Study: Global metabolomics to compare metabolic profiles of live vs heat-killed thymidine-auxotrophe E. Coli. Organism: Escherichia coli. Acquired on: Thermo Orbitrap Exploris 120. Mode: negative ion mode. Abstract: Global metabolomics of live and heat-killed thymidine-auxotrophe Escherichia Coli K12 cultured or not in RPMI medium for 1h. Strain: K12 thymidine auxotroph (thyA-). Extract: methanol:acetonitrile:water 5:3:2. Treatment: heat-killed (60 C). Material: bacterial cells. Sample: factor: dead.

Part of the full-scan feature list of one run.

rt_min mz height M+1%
3.78 318.858 5.4e4 -
3.79 198.897 4.0e5 -
3.79 312.856 3.5e5 -
3.79 177.860 2.5e5 -
3.79 309.856 2.3e5 -
3.79 280.785 2.3e5 -
3.79 310.855 2.3e5 -
3.79 174.861 2.2e5 -
3.79 156.997 2.1e5 -
3.79 306.857 2.0e5 -
3.79 258.837 2.0e5 -
3.79 277.785 1.6e5 -
3.79 182.862 1.6e5 -
3.79 314.858 1.5e5 -
3.79 311.856 1.4e5 -
3.79 274.786 1.4e5 -
3.79 308.855 1.3e5 -
3.79 252.838 1.2e5 -
3.79 582.749 1.2e5 -
3.79 282.787 1.1e5 -
3.79 255.837 1.1e5 -
3.79 276.784 1.0e5 -
3.79 162.888 9.4e4 -
3.79 260.839 8.7e4 -
3.79 163.096 8.4e4 -
3.79 569.105 8.3e4 -
3.79 282.782 7.8e4 -
3.79 260.834 7.7e4 -
3.79 222.121 7.4e4 -
3.79 158.891 7.4e4 -
3.79 241.907 6.6e4 -
3.79 228.205 6.5e4 -
3.79 214.859 5.4e4 -
3.79 181.857 5.4e4 -
3.79 634.739 5.3e4 -
3.79 324.763 5.0e4 -
3.79 258.918 6.8e5 -
3.79 378.852 5.2e5 -
3.79 392.824 4.9e5 24
3.79 180.860 4.2e5 -
3.79 436.821 3.6e5 28
3.79 376.856 3.6e5 32
3.79 171.139 3.2e5 -
3.79 237.916 3.2e5 15
3.79 178.859 2.8e5 -
3.79 416.814 2.4e5 -
3.79 294.896 2.3e5 -
3.79 358.844 1.7e5 -
3.79 278.784 1.6e5 -
3.79 179.860 1.5e5 -
3.79 458.825 1.5e5 -
3.79 176.859 1.3e5 -
3.79 518.791 1.2e5 -
3.79 259.917 1.1e5 -
3.79 374.860 1.1e5 -
3.79 276.884 1.1e5 -
3.79 419.810 1.0e5 -
3.79 516.795 1.0e5 -
3.79 572.104 9.7e4 -
3.79 614.733 9.5e4 -
3.79 441.813 8.6e4 -
3.79 329.288 8.2e4 -
3.79 133.014 7.6e4 -
3.79 254.836 7.3e4 -
3.79 357.023 6.8e4 -
3.79 98.025 6.5e4 -
3.79 257.838 6.0e4 -
3.79 163.890 5.8e4 -
3.79 359.019 5.3e4 -
3.79 521.786 5.3e4 -
3.79 160.889 4.5e4 -
3.80 256.922 4.5e5 -
3.80 254.927 3.2e5 -
3.80 390.829 2.1e5 -
3.80 182.857 1.7e5 -
3.80 575.104 1.3e5 -
3.80 293.899 1.2e5 -
3.80 164.889 1.2e5 -
3.80 177.949 1.1e5 -
3.80 161.890 7.9e4 -
3.80 255.926 6.5e4 -
3.80 184.859 6.0e4 -
3.80 166.891 5.5e4 -
3.80 432.839 4.2e4 -
3.80 434.835 4.0e4 -
3.80 227.202 2.8e5 -
3.80 274.889 1.4e5 -
3.80 185.155 1.3e5 -
3.80 352.866 1.1e5 -
3.80 317.922 5.5e4 -
3.80 496.787 4.9e4 -
3.80 171.832 4.2e4 -
3.81 240.907 4.6e5 -
3.81 316.889 3.0e5 19
3.81 552.771 2.4e5 44
3.81 291.903 2.1e5 -
3.81 472.798 1.6e5 35
3.81 219.106 9.8e4 -
3.81 234.920 9.7e4 -
3.81 514.798 8.1e4 -
